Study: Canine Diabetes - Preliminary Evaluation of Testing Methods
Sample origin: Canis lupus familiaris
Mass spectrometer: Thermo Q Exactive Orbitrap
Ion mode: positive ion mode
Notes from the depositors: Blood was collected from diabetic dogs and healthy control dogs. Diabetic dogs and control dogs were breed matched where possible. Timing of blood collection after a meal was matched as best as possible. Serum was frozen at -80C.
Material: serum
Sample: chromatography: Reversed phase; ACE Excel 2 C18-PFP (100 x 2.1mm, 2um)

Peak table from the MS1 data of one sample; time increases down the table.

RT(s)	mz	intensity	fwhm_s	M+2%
500	271.115	4.0e5	3	-
500	83.517	2.1e5	8	-
500	137.132	1.8e5	5	-
500	249.494	1.4e5	26	-
500	91.505	8.4e4	60	-
501	82.022	5.7e5	13	-
501	73.532	1.2e5	8	-
502	209.114	3.3e5	5	-
502	234.131	3.0e5	3	-
502	186.112	1.3e5	3	-
502	269.136	1.2e5	5	-
502	309.130	7.9e4	6	-
503	335.222	8.0e5	3	-
503	337.699	4.8e5	2	-
503	652.410	3.6e5	2	-
503	326.708	3.4e5	2	-
503	79.018	3.3e5	5	-
503	318.195	3.0e5	2	-
503	150.127	2.6e5	4	-
503	169.122	1.6e5	7	-
503	180.080	1.3e5	4	-
503	151.111	1.1e5	5	-
503	88.509	8.9e4	24	-
503	168.109	1.5e5	3	-
503	97.534	9.4e4	64	-
503	235.093	9.4e4	9	-
504	172.133	5.8e5	12	-
504	295.114	3.7e5	4	-
504	83.517	1.9e5	3	-
504	90.507	1.8e5	12	-
504	290.159	1.2e5	4	-
505	169.076	9.5e5	3	-
505	273.166	3.5e5	6	-
505	251.185	3.0e5	6	-
505	386.274	1.6e5	7	-
505	204.123	1.4e5	4	-
505	205.097	1.3e5	4	-
505	187.096	9.3e4	5	-
506	271.115	4.5e5	3	-
506	209.092	2.2e5	3	-
506	166.086	1.4e5	3	-
506	265.104	1.1e5	6	-
506	192.065	9.6e5	3	-
506	145.122	9.1e5	3	-
506	143.032	5.2e5	4	-
506	133.065	3.3e5	3	-
506	156.536	3.1e5	3	-
506	153.578	2.6e5	3	-
506	146.060	1.2e5	2	-
507	130.050	9.5e5	4	-
507	147.047	7.2e5	3	-
507	152.038	5.6e5	3	-
507	118.068	5.0e5	3	-
507	348.722	3.9e5	2	-
507	160.079	3.8e5	3	-
507	184.059	2.3e5	3	-
507	188.074	2.2e5	3	-
507	151.018	1.6e5	3	-
507	285.057	1.5e5	3	-
508	79.018	3.5e5	9	-
509	207.159	2.2e5	9	-
509	229.141	1.9e5	10	-
509	188.128	9.9e4	3	-
510	90.009	8.3e4	61	-
510	116.034	7.1e5	3	-
510	129.008	7.0e5	3	-
510	132.029	6.1e5	3	-
510	150.023	5.2e5	3	-
510	88.039	4.9e5	3	-
510	160.024	4.3e5	3	-
510	127.526	4.0e5	4	-
510	170.034	3.1e5	3	-
510	213.018	2.9e5	3	-
510	313.070	2.8e5	3	-
510	459.256	1.6e5	4	-
510	143.106	1.3e5	12	-
510	151.517	1.2e5	5	-
510	254.044	1.2e5	3	-
510	125.096	1.1e5	14	-
511	283.114	3.5e5	3	-
511	186.112	2.8e5	3	-
511	160.169	1.5e5	4	-
511	306.190	1.2e5	2	-
511	329.156	1.1e5	3	-
511	341.156	1.0e5	12	-
511	278.159	1.0e5	4	-
511	253.104	8.8e4	5	-
512	381.726	3.8e5	3	-
512	370.735	3.8e5	3	-
512	362.221	1.7e5	3	-
512	363.237	1.4e5	5	-
512	285.130	1.2e5	3	-
512	430.300	1.2e5	6	-
513	90.507	1.8e5	7	-
513	139.075	1.1e5	18	-
513	157.086	5.2e5	4	-
513	175.096	2.5e5	3	-
513	168.565	2.4e5	3	-
513	148.553	1.8e5	3	-
513	254.069	1.4e5	3	-
